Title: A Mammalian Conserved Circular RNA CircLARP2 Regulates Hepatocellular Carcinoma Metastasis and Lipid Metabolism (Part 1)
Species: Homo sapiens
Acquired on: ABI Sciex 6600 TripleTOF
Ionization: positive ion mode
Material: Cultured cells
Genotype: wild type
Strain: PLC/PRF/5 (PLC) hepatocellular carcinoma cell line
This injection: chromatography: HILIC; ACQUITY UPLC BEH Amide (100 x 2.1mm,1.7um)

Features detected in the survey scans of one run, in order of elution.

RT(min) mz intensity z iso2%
18.87 243.2102 6.2e6 1 -
18.87 808.7886 5.8e6 1 20
18.87 287.2726 4.9e6 1 -
18.87 763.7309 3.8e6 1 15
18.87 978.9183 3.6e6 1 -
18.87 201.1633 3.1e6 - -
18.87 801.6866 2.6e6 1 30
18.87 203.1791 2.6e6 1 -
18.87 217.1946 2.4e6 - -
18.87 962.9500 2.2e6 1 -
18.87 689.6790 2.2e6 1 -
18.87 806.7730 1.9e6 1 -
18.89 1517.4664 2.5e7 1 67
18.89 257.2258 5.6e6 1 -
18.89 215.1790 4.8e6 1 -
18.89 259.2415 4.4e6 1 -
18.89 229.1946 3.1e6 1 -
18.89 273.2570 3.0e6 1 -
18.89 247.2414 2.7e6 - -
18.89 233.2258 2.7e6 1 -
18.89 737.6931 2.1e6 1 27
18.89 219.2102 1.9e6 - -
18.89 245.2258 1.7e6 - -
18.91 1522.4189 5.6e6 1 80
18.91 313.2880 2.7e6 1 -
18.91 663.6635 2.4e6 1 -
18.91 367.3350 2.2e6 - -
18.91 1108.9972 2.0e6 1 47
18.92 1491.4508 1.8e7 1 66
18.92 754.7418 8.5e6 1 16
18.92 759.6967 6.4e6 1 23
18.92 1496.4050 5.5e6 1 73
18.92 1059.0035 3.2e6 1 42
18.92 1032.9867 3.2e6 1 30
18.92 1474.4242 2.1e6 1 70
18.92 1106.0595 2.1e6 1 -
18.94 383.3663 1.9e7 1 5
18.94 1531.4824 3.6e6 1 72
18.94 301.2883 2.5e6 1 -
18.95 799.7276 5.7e6 1 20
18.95 1002.9779 3.2e6 1 -
18.95 794.7729 2.1e6 1 -
18.97 976.9612 1.1e7 1 -
18.97 703.6947 9.9e6 1 15
18.97 1099.0346 6.9e6 1 58
18.97 981.9164 4.0e6 1 24
18.97 1004.9912 3.2e6 1 -
18.99 1073.0187 1.3e7 1 36
18.99 677.6792 1.2e7 1 14
18.99 1331.2479 1.0e7 1 57
18.99 950.9457 5.7e6 1 28
18.99 733.6838 4.6e6 1 19
18.99 565.5545 3.7e6 1 -
19.00 649.5906 8.6e6 1 -
19.00 1032.9664 6.4e6 1 30
19.00 955.9007 3.3e6 1 20
19.02 1047.0027 7.8e6 1 34
19.04 623.5750 3.0e6 1 13
19.04 1006.9504 2.1e6 1 29
19.07 813.7444 3.8e6 1 20
19.07 808.7890 2.6e6 1 -
19.09 1573.5302 2.2e6 1 84
19.11 1547.5146 9.6e6 1 65
19.11 787.7285 4.5e6 1 -
19.11 1552.4686 4.3e6 1 73
19.11 782.7734 4.0e6 1 -
19.11 1127.0661 1.9e6 1 56
19.14 1101.0505 5.5e6 1 38
19.16 1399.3113 8.4e6 1 60
19.16 1075.0346 4.8e6 1 30
19.16 705.7107 2.9e6 1 -
19.16 1060.9981 2.6e6 1 36
19.16 978.9774 2.0e6 1 25
19.31 1103.0671 1.8e6 1 41
19.38 1101.0084 4.5e6 1 37
19.40 1105.9642 1.7e6 1 37
21.24 226.9510 7.7e6 1 -
21.24 430.9131 3.8e6 1 -
21.24 362.9257 2.5e6 1 -
21.26 498.9005 2.2e6 1 -
21.26 566.8878 1.8e6 - -
21.39 760.5837 2.6e6 1 12
21.58 760.5838 2.5e6 1 15
22.59 732.5523 2.4e6 - -
22.59 760.5832 2.0e6 - -
